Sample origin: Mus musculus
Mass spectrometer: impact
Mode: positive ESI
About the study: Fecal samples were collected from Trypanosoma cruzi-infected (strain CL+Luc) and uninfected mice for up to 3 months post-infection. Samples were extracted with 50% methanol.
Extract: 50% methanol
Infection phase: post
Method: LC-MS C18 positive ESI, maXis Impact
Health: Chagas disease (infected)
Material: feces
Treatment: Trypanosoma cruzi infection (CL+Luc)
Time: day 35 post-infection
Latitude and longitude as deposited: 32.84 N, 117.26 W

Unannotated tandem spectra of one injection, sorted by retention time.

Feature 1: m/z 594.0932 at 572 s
108.092[17], 115.081[24], 117.096[53], 133.091[25], 157.129[24],
175.138[52], 186.127[20], 233.179[27], 313.204[32], 331.212[32],
359.224[24], 388.243[17], 389.255[70], 405.248[34], 417.264[17],
445.278[22], 446.285[23], 446.790[22], 447.294[100], 463.291[37],
505.337[83], 521.330[25], 563.383[33], 564.381[20], 579.375[46],
591.386[26], 591.643[21], 591.890[28]

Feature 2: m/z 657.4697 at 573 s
87.050[34], 89.064[20], 99.086[32], 115.081[44], 117.096[100],
133.091[39], 157.126[36], 175.137[59], 177.119[18], 186.127[17],
233.179[34], 313.201[18], 331.213[16], 361.224[15], 389.254[34],
432.274[17], 433.277[14], 447.296[40], 463.290[18], 491.321[19],
505.338[43], 563.378[34], 595.365[21], 607.407[15], 621.412[25],
651.427[14], 653.409[18], 654.425[17]

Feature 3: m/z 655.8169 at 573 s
87.050[23], 89.065[27], 99.086[31], 115.082[60], 117.096[99],
133.091[56], 157.127[48], 175.138[100], 177.116[22], 233.179[46],
313.204[27], 331.214[23], 363.201[28], 371.246[22], 389.254[41],
421.245[23], 433.279[29], 447.296[77], 454.283[23], 479.283[21],
483.309[22], 505.336[51], 563.378[45], 595.371[24], 621.425[41],
653.427[62], 653.764[40], 654.097[38]

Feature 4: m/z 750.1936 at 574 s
87.050[29], 89.066[29], 99.085[46], 108.091[19], 115.081[39],
117.096[100], 133.090[57], 157.128[52], 166.096[19], 175.137[82],
177.117[24], 233.179[35], 433.268[15], 447.291[21], 505.332[14],
563.374[20], 611.361[14], 651.423[16], 681.445[17], 695.449[15],
697.441[19], 709.471[17], 725.468[19], 727.444[14], 739.488[16],
746.492[41], 746.822[46], 747.153[29]

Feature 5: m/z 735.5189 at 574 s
87.050[22], 89.067[28], 99.086[39], 115.081[35], 117.097[100],
133.091[62], 157.127[54], 175.137[70], 177.118[36], 233.180[40],
377.217[16], 389.250[17], 393.212[15], 407.230[15], 447.291[18],
463.292[16], 477.306[16], 493.302[17], 505.331[19], 653.406[16],
667.430[24], 681.445[16], 683.434[15], 695.459[20], 697.438[17],
731.806[17], 732.151[20], 732.485[34]

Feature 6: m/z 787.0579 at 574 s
87.050[18], 99.086[32], 115.079[21], 117.096[69], 157.108[43],
157.124[24], 175.137[57], 186.129[42], 215.149[17], 233.179[36],
313.202[24], 331.211[29], 389.255[71], 447.295[100], 448.298[26],
505.337[84], 506.341[20], 563.377[62], 564.381[22], 621.420[75],
622.426[22], 679.463[59], 680.468[28], 736.826[18], 737.159[24],
737.496[54], 738.509[19], 785.534[83]

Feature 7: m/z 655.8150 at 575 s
87.050[37], 99.086[28], 115.081[39], 117.096[100], 133.091[52],
157.128[35], 175.138[84], 177.116[25], 233.178[46], 305.162[22],
313.202[31], 363.201[23], 371.243[24], 389.255[60], 396.244[21],
421.245[27], 447.294[68], 454.285[30], 479.288[23], 483.307[23],
505.338[61], 537.326[27], 563.376[47], 595.369[25], 621.421[47],
653.421[81], 653.763[58], 654.100[49]

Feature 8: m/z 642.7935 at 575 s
87.049[32], 89.065[33], 99.086[46], 115.080[34], 117.096[100],
133.091[50], 151.092[25], 157.126[49], 175.136[87], 177.118[28],
186.127[27], 233.179[39], 313.201[28], 377.220[29], 389.255[72],
419.266[30], 432.275[26], 447.296[47], 461.292[28], 491.321[28],
505.336[55], 563.376[43], 607.404[26], 609.379[33], 621.422[39],
639.421[69], 639.669[29], 639.761[35]

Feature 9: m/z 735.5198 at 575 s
87.050[29], 89.066[27], 99.086[35], 115.080[43], 117.096[100],
133.091[65], 151.090[21], 157.128[40], 175.137[86], 177.118[32],
233.179[48], 349.183[18], 389.252[20], 447.283[15], 463.290[18],
505.331[18], 523.313[15], 535.349[16], 563.374[18], 651.428[18],
681.444[17], 695.457[18], 709.474[17], 711.447[18], 725.469[16],
731.808[16], 732.148[44], 732.482[24]

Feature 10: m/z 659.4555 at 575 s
99.085[34], 115.080[27], 117.096[100], 133.091[35], 157.128[32],
175.138[64], 186.130[29], 233.178[38], 313.200[33], 331.211[33],
363.201[33], 371.245[38], 380.250[30], 389.253[70], 396.244[34],
425.267[31], 447.295[82], 448.299[29], 454.284[40], 483.310[33],
505.336[83], 506.341[25], 512.328[40], 541.351[30], 563.379[62],
595.367[32], 621.422[52], 653.411[45]

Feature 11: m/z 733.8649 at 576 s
87.051[21], 89.064[17], 99.086[36], 108.091[21], 115.079[29],
117.095[100], 133.091[61], 144.083[16], 157.127[37], 175.137[79],
177.116[38], 233.178[42], 291.219[17], 349.186[15], 389.251[16],
419.261[16], 447.292[24], 463.291[15], 505.337[19], 563.372[24],
565.354[16], 607.403[16], 679.461[18], 683.416[15], 709.467[16],
731.482[48], 731.818[52], 732.149[35]

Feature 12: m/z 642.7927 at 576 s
87.050[27], 89.065[29], 99.086[33], 115.080[42], 117.096[100],
133.091[41], 157.126[45], 175.137[74], 233.180[44], 313.202[27],
319.175[25], 331.211[31], 377.218[37], 389.254[66], 432.273[24],
433.282[24], 435.260[40], 447.296[88], 461.293[28], 490.314[27],
493.298[29], 505.339[66], 506.339[25], 551.345[36], 563.378[71],
609.381[41], 621.422[46], 639.420[45]

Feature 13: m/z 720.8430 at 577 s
87.051[37], 89.065[21], 99.086[42], 115.081[36], 117.096[100],
133.091[56], 157.128[38], 175.137[78], 177.116[25], 233.179[31],
291.221[14], 405.249[15], 447.300[20], 477.308[17], 505.332[18],
535.345[19], 551.347[15], 563.370[15], 579.374[16], 639.393[15],
651.432[25], 681.436[18], 695.453[16], 697.436[17], 709.471[20],
717.138[16], 717.469[21], 717.810[24]

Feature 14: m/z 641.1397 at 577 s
87.049[25], 99.085[35], 115.080[31], 117.096[100], 133.091[50],
157.127[38], 175.137[59], 186.129[29], 233.178[49], 371.245[26],
377.217[33], 389.253[63], 432.274[35], 433.280[27], 435.260[38],
447.295[93], 461.294[30], 490.312[28], 493.300[27], 505.337[68],
551.346[25], 563.379[48], 609.384[45], 621.420[57], 638.755[43],
639.086[50], 639.166[35], 639.422[58]

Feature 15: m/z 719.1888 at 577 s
89.065[20], 99.086[53], 108.091[20], 115.081[43], 117.096[100],
133.091[59], 157.127[49], 175.137[79], 177.117[40], 233.178[39],
389.250[24], 405.249[20], 419.264[30], 447.287[21], 463.293[22],
477.307[26], 563.373[23], 593.389[20], 621.416[24], 637.412[24],
651.430[20], 695.454[25], 697.432[20], 709.471[23], 711.454[21],
716.803[42], 717.137[46], 717.472[50]

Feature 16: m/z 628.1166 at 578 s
87.050[29], 89.065[29], 99.086[38], 115.081[33], 117.096[100],
133.092[27], 157.127[38], 175.137[66], 186.130[25], 233.178[35],
331.212[24], 333.194[29], 371.244[27], 389.255[64], 391.234[30],
405.249[26], 410.260[30], 433.278[27], 439.281[32], 447.295[85],
449.274[29], 491.321[26], 505.337[73], 507.318[27], 563.380[49],
565.360[37], 621.421[47], 623.399[38]

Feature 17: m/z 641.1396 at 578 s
87.050[26], 115.080[33], 117.096[82], 133.091[40], 157.127[26],
175.137[64], 233.179[42], 313.202[42], 331.214[24], 377.218[29],
389.254[84], 403.251[24], 432.274[36], 435.258[43], 447.295[84],
490.317[27], 493.301[27], 505.337[68], 506.340[25], 548.360[25],
551.343[26], 563.380[57], 609.383[34], 621.420[56], 637.681[34],
638.755[97], 639.090[100], 639.425[77]

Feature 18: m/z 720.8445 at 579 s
87.050[28], 89.066[30], 99.086[48], 115.081[33], 117.096[100],
133.091[61], 157.128[35], 166.095[17], 175.137[96], 177.117[34],
233.178[44], 389.251[35], 419.265[18], 433.272[22], 437.238[17],
447.292[37], 491.316[23], 505.336[37], 506.335[18], 549.356[18],
563.375[43], 607.401[21], 621.422[32], 669.405[17], 679.459[26],
717.141[52], 717.473[57], 717.806[30]

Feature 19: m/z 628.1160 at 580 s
87.050[24], 99.085[29], 115.081[38], 117.096[100], 133.091[32],
157.111[25], 157.126[42], 175.137[73], 177.117[23], 233.178[37],
313.202[35], 331.212[30], 333.194[24], 371.243[27], 389.255[70],
391.234[41], 410.259[27], 439.282[32], 447.296[95], 448.297[23],
449.275[38], 505.337[82], 507.319[44], 526.347[26], 563.376[56],
565.356[35], 621.421[58], 623.399[50]

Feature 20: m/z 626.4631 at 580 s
99.087[30], 117.096[100], 157.128[36], 175.137[77], 177.117[25],
186.130[28], 233.180[45], 313.203[34], 331.213[33], 381.239[27],
389.252[82], 391.234[35], 410.262[29], 439.281[30], 447.294[97],
448.301[26], 449.276[47], 468.302[36], 505.336[76], 507.316[41],
563.380[57], 564.380[25], 565.359[31], 621.421[64], 623.402[54],
624.079[71], 624.412[77], 624.749[49]

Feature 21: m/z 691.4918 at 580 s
87.050[26], 89.065[30], 99.086[38], 108.092[20], 115.081[39],
117.096[100], 133.091[50], 157.128[31], 175.138[52], 177.118[34],
233.180[35], 381.242[20], 389.253[22], 405.249[29], 419.264[26],
447.290[21], 477.307[24], 505.338[25], 521.334[26], 579.372[20],
593.391[22], 623.400[20], 637.415[22], 651.433[29], 681.441[22],
688.121[29], 688.456[32], 688.793[24]

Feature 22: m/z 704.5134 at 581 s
87.050[23], 89.065[31], 99.086[33], 115.081[48], 117.096[88],
133.092[53], 157.127[33], 175.137[77], 177.117[37], 233.179[50],
389.253[36], 393.211[24], 402.264[19], 433.280[20], 447.294[49],
451.253[18], 469.294[24], 505.335[51], 563.376[34], 607.406[20],
621.416[34], 625.379[18], 665.442[28], 679.461[36], 683.421[27],
702.130[78], 702.463[100], 702.800[85]

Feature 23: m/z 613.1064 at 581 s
87.051[32], 99.086[28], 108.091[23], 115.080[25], 117.096[87],
133.091[26], 157.109[27], 157.126[36], 175.138[54], 233.179[33],
313.202[23], 331.210[28], 347.210[24], 371.245[25], 389.255[79],
405.247[40], 417.263[26], 446.289[22], 447.295[100], 448.299[22],
463.292[29], 475.309[22], 504.331[27], 505.335[63], 506.342[21],
521.332[25], 563.379[52], 579.375[44]

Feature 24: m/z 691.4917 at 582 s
87.050[27], 89.066[18], 99.087[33], 115.081[31], 117.096[100],
133.091[42], 157.127[44], 175.138[52], 177.116[20], 233.179[45],
389.251[24], 407.228[19], 419.264[17], 433.280[15], 447.294[33],
463.291[16], 477.305[18], 505.334[31], 563.377[27], 593.387[21],
621.419[29], 639.401[15], 651.434[18], 667.424[15], 679.461[24],
681.446[22], 688.127[19], 688.459[25]

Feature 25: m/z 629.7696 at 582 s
115.081[29], 117.096[80], 133.091[30], 157.127[30], 175.137[71],
233.180[40], 313.203[51], 331.213[29], 333.189[30], 371.242[28],
381.240[27], 389.255[98], 391.234[38], 410.260[44], 439.280[43],
447.295[100], 448.299[29], 449.276[40], 468.302[39], 497.325[32],
497.825[27], 505.337[81], 507.316[29], 526.343[27], 563.376[64],
565.359[40], 621.419[76], 623.399[44]

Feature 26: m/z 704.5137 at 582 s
87.050[19], 99.086[24], 115.081[26], 117.096[80], 133.091[33],
157.128[31], 175.138[58], 177.117[19], 233.178[33], 389.253[34],
393.212[25], 411.254[16], 440.269[16], 447.292[41], 469.294[17],
491.320[15], 498.311[19], 505.337[49], 527.336[16], 563.378[33],
567.337[15], 621.420[33], 625.380[18], 679.464[28], 683.420[20],
702.129[91], 702.466[100], 702.797[68]

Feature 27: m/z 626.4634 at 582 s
89.066[9], 115.080[13], 117.096[33], 157.109[10], 157.128[10],
175.138[24], 177.117[10], 233.180[12], 313.201[10], 331.212[11],
371.243[10], 389.255[26], 391.232[14], 439.282[10], 447.294[31],
449.275[11], 468.306[11], 505.339[29], 506.340[9], 507.318[14],
563.378[26], 565.360[13], 621.420[23], 622.422[9], 623.395[20],
624.079[96], 624.413[100], 624.750[59]

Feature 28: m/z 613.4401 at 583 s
87.050[33], 99.086[28], 115.080[29], 117.096[86], 133.091[23],
157.125[25], 175.136[54], 233.178[30], 313.203[38], 331.212[29],
347.206[30], 388.246[35], 389.254[90], 405.248[36], 409.269[22],
417.267[23], 446.289[32], 447.295[100], 448.297[22], 463.290[39],
475.310[27], 504.326[23], 505.336[81], 506.340[22], 521.332[26],
563.381[67], 564.380[23], 579.371[37]

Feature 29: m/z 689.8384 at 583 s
87.049[22], 89.066[21], 99.086[30], 115.080[35], 117.096[88],
133.091[43], 157.127[39], 175.138[76], 177.118[30], 186.129[19],
233.179[40], 331.207[19], 349.186[26], 389.254[44], 407.227[21],
447.292[51], 476.298[19], 505.331[52], 563.377[45], 581.351[19],
621.417[42], 639.398[22], 665.444[18], 679.463[40], 680.464[17],
687.454[80], 687.787[100], 688.121[70]

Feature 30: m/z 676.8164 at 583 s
87.050[25], 89.066[34], 99.086[37], 115.080[35], 117.095[100],
133.091[51], 157.127[48], 175.137[80], 177.114[29], 233.179[41],
389.253[41], 405.245[24], 419.264[31], 433.278[25], 447.293[45],
449.273[23], 505.334[36], 563.374[35], 579.375[25], 593.387[28],
621.419[28], 637.414[29], 653.409[26], 673.452[38], 673.783[32],
673.959[25], 674.205[37], 674.452[42]

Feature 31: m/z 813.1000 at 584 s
99.086[27], 108.091[17], 115.080[27], 117.096[100], 157.110[37],
157.127[42], 175.137[79], 186.129[38], 233.178[52], 313.199[17],
331.214[29], 389.254[60], 447.295[73], 448.298[19], 505.338[74],
506.339[20], 563.378[72], 564.379[21], 621.417[63], 622.422[22],
679.462[63], 680.465[22], 737.503[52], 738.509[18], 756.168[19],
756.503[20], 795.544[38], 809.861[19]

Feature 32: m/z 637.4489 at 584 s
87.051[33], 89.065[18], 99.085[29], 103.044[24], 115.081[26],
117.096[100], 133.091[22], 157.127[28], 175.137[46], 233.180[42],
313.199[22], 331.211[20], 389.251[62], 419.227[20], 438.289[18],
447.296[62], 467.315[20], 477.267[22], 505.336[50], 506.342[21],
535.317[20], 563.379[47], 564.382[19], 593.359[24], 614.749[25],
615.079[37], 621.419[47], 634.427[17]

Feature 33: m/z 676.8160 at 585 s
87.050[31], 89.065[31], 99.085[43], 115.080[42], 117.096[100],
133.091[44], 157.127[46], 175.137[75], 177.117[21], 233.179[41],
313.202[21], 363.203[21], 389.254[42], 425.264[21], 433.278[22],
447.295[57], 483.310[22], 491.323[20], 505.337[46], 537.328[25],
563.377[42], 595.369[20], 607.404[21], 621.419[43], 653.410[20],
673.445[36], 674.200[24], 674.455[31]

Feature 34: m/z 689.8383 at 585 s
99.087[24], 115.080[18], 117.096[73], 133.091[25], 157.109[16],
157.127[31], 175.137[65], 177.117[16], 233.179[25], 313.200[20],
349.184[27], 389.251[44], 407.226[16], 418.259[22], 447.292[52],
465.266[18], 476.296[24], 505.331[51], 523.310[16], 534.342[18],
563.374[51], 581.353[23], 621.419[42], 639.391[22], 679.458[34],
687.453[100], 687.785[90], 688.120[68]

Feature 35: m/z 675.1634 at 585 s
87.050[29], 89.066[20], 99.086[27], 115.081[34], 117.096[100],
133.091[44], 157.126[37], 175.137[75], 177.116[20], 233.178[41],
313.202[18], 363.202[26], 389.253[40], 421.239[21], 433.278[18],
447.294[58], 454.287[22], 483.303[20], 491.317[19], 505.337[53],
563.375[39], 595.369[23], 621.419[44], 653.409[19], 665.445[20],
672.776[43], 673.112[53], 673.447[57]

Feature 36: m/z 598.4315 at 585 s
115.080[30], 117.095[78], 157.127[38], 175.137[44], 313.203[34],
331.216[31], 361.222[29], 366.231[29], 371.241[34], 375.242[23],
389.254[83], 390.256[25], 395.256[28], 409.268[27], 419.262[50],
424.277[31], 433.279[23], 447.298[100], 453.299[33], 477.308[37],
482.317[38], 503.316[25], 505.338[84], 511.333[25], 535.344[39],
563.376[55], 593.389[68], 595.391[25]

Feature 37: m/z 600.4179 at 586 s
115.079[26], 117.095[70], 157.127[25], 175.137[39], 233.178[26],
313.202[24], 331.212[30], 361.223[37], 366.233[33], 371.246[21],
380.249[22], 389.253[93], 390.255[21], 395.255[30], 395.758[22],
409.269[28], 419.263[43], 424.274[39], 447.295[100], 448.302[28],
453.297[29], 477.304[35], 482.317[42], 505.336[75], 535.348[34],
563.378[57], 564.379[24], 593.387[51]

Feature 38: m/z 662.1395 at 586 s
87.050[26], 89.065[20], 99.086[29], 115.081[29], 117.097[100],
133.092[33], 157.126[35], 175.137[67], 177.117[27], 186.129[21],
233.178[33], 377.216[22], 389.254[40], 405.245[22], 419.265[24],
435.257[25], 447.295[69], 477.303[20], 490.314[20], 491.325[21],
505.338[48], 563.377[37], 593.394[19], 609.388[32], 621.420[36],
651.430[20], 658.775[20], 659.108[28]

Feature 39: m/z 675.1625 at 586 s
87.050[25], 99.086[47], 115.081[27], 117.096[100], 133.091[42],
157.127[41], 175.138[81], 233.179[48], 313.202[30], 331.214[27],
363.202[32], 389.254[61], 396.247[25], 421.246[31], 425.267[26],
447.296[74], 454.287[33], 479.282[26], 483.309[33], 505.337[71],
512.331[36], 563.378[58], 595.367[30], 621.419[59], 653.409[43],
672.777[88], 673.111[100], 673.450[68]

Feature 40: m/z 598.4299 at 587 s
87.047[23], 117.096[65], 157.128[33], 175.138[58], 233.179[23],
313.200[38], 331.212[23], 361.223[33], 366.235[23], 371.241[26],
380.250[30], 389.253[100], 395.256[28], 419.265[52], 424.274[38],
438.289[22], 447.297[84], 477.304[27], 482.317[27], 482.820[22],
491.318[25], 505.337[60], 506.336[22], 535.345[39], 563.377[63],
564.378[25], 593.386[53], 595.396[32]

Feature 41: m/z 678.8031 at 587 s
99.086[36], 115.080[29], 117.096[100], 133.091[35], 157.127[46],
175.138[73], 177.118[30], 186.128[35], 233.178[39], 313.202[39],
331.213[33], 363.202[44], 389.254[88], 396.243[33], 409.270[32],
421.243[38], 425.264[36], 438.293[30], 447.295[95], 454.287[37],
483.307[50], 505.335[84], 512.329[35], 537.329[29], 563.379[72],
595.368[39], 621.419[61], 653.408[40]

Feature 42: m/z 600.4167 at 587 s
87.051[24], 99.085[27], 117.096[78], 157.127[33], 175.137[48],
186.128[22], 233.180[33], 313.201[43], 331.211[36], 361.224[31],
371.246[37], 380.247[27], 389.254[78], 419.267[44], 424.276[26],
433.282[28], 438.290[25], 447.294[100], 453.294[30], 453.795[25],
467.311[21], 477.303[39], 482.316[47], 505.334[65], 511.334[23],
535.346[40], 563.379[52], 593.388[50]

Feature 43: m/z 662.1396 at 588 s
87.050[26], 99.086[34], 108.091[24], 115.080[36], 117.096[100],
133.090[33], 151.090[23], 157.127[36], 175.137[69], 186.127[25],
233.179[35], 319.174[25], 371.244[27], 377.218[25], 389.253[66],
432.273[23], 433.279[24], 435.260[33], 447.293[69], 461.292[27],
490.314[23], 493.301[30], 505.335[63], 551.340[31], 563.377[51],
609.383[31], 621.419[56], 658.771[26]

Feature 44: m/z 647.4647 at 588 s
87.049[31], 89.065[24], 99.086[31], 115.080[31], 117.096[100],
133.090[27], 157.126[34], 175.138[69], 233.179[36], 389.253[51],
391.230[27], 410.260[25], 419.263[31], 433.279[25], 447.294[56],
449.276[27], 477.305[25], 505.334[53], 535.348[29], 549.362[26],
563.379[40], 565.358[21], 607.402[23], 621.420[39], 623.403[30],
644.101[31], 644.429[25], 644.765[24]

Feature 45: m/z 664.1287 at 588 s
99.086[36], 115.080[27], 117.096[86], 133.091[34], 157.110[27],
157.127[41], 175.137[56], 186.129[34], 233.179[44], 313.200[32],
319.177[30], 331.214[32], 374.231[27], 377.218[28], 389.252[82],
403.251[40], 409.270[29], 432.274[49], 435.259[31], 447.294[100],
461.292[35], 490.315[52], 505.336[78], 519.337[37], 551.342[27],
563.376[65], 609.385[39], 621.419[62]

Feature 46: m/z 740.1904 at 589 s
87.050[27], 89.066[22], 99.085[45], 115.080[37], 117.096[100],
133.090[42], 157.127[46], 175.137[69], 177.117[25], 233.178[35],
291.220[18], 349.187[16], 389.253[18], 405.251[15], 447.292[16],
449.274[16], 505.335[19], 535.342[15], 563.377[21], 607.398[17],
621.416[19], 623.398[16], 651.430[15], 681.438[18], 736.488[31],
736.821[41], 737.155[27], 737.494[31]

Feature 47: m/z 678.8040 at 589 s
99.085[30], 115.080[36], 117.095[84], 133.091[29], 157.127[39],
175.137[64], 186.129[32], 233.179[40], 313.201[28], 331.211[32],
363.200[40], 380.249[33], 389.252[72], 396.245[39], 409.271[33],
425.265[38], 447.295[100], 448.296[28], 454.284[42], 483.307[50],
505.335[91], 512.328[40], 541.349[32], 563.378[73], 595.369[30],
621.420[68], 622.420[31], 653.411[36]

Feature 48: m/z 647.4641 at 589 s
87.050[25], 89.065[22], 99.086[29], 115.080[35], 117.096[100],
133.090[25], 157.127[34], 175.137[69], 177.117[31], 233.178[43],
331.211[20], 380.247[21], 381.240[24], 389.251[61], 391.234[31],
409.271[23], 410.259[27], 439.280[21], 447.294[66], 449.274[32],
468.301[23], 505.334[72], 507.316[28], 563.377[53], 565.360[25],
621.417[51], 623.397[40], 644.096[24]

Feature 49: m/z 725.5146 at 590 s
87.050[38], 89.066[19], 99.086[43], 115.080[54], 117.095[100],
133.090[50], 157.126[49], 175.137[79], 177.116[31], 233.178[43],
405.247[24], 419.263[19], 447.291[18], 477.304[24], 535.344[22],
593.386[19], 637.408[19], 651.426[20], 667.423[24], 695.457[24],
709.470[20], 711.450[22], 721.811[21], 722.143[35], 722.477[36],
722.815[22], 723.143[18], 723.485[23]

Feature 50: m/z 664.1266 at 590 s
115.080[33], 117.096[81], 133.091[38], 151.089[31], 157.126[35],
175.137[48], 186.128[39], 233.178[44], 313.201[36], 374.229[31],
377.216[29], 380.246[39], 389.252[80], 403.253[35], 409.267[32],
432.271[41], 435.258[34], 438.290[29], 447.293[100], 448.300[29],
461.295[48], 490.314[46], 505.335[85], 519.333[42], 563.376[70],
564.379[28], 609.383[36], 621.418[61]

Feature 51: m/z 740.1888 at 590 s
87.050[35], 89.065[25], 99.086[33], 115.080[44], 117.096[100],
133.090[57], 144.082[22], 157.126[39], 175.137[76], 177.116[34],
233.178[43], 389.249[37], 433.270[23], 437.236[21], 447.290[39],
491.309[22], 505.333[42], 549.357[20], 563.377[36], 607.393[25],
621.416[40], 679.456[35], 723.481[21], 727.441[23], 736.484[55],
736.814[73], 737.154[43], 737.496[57]
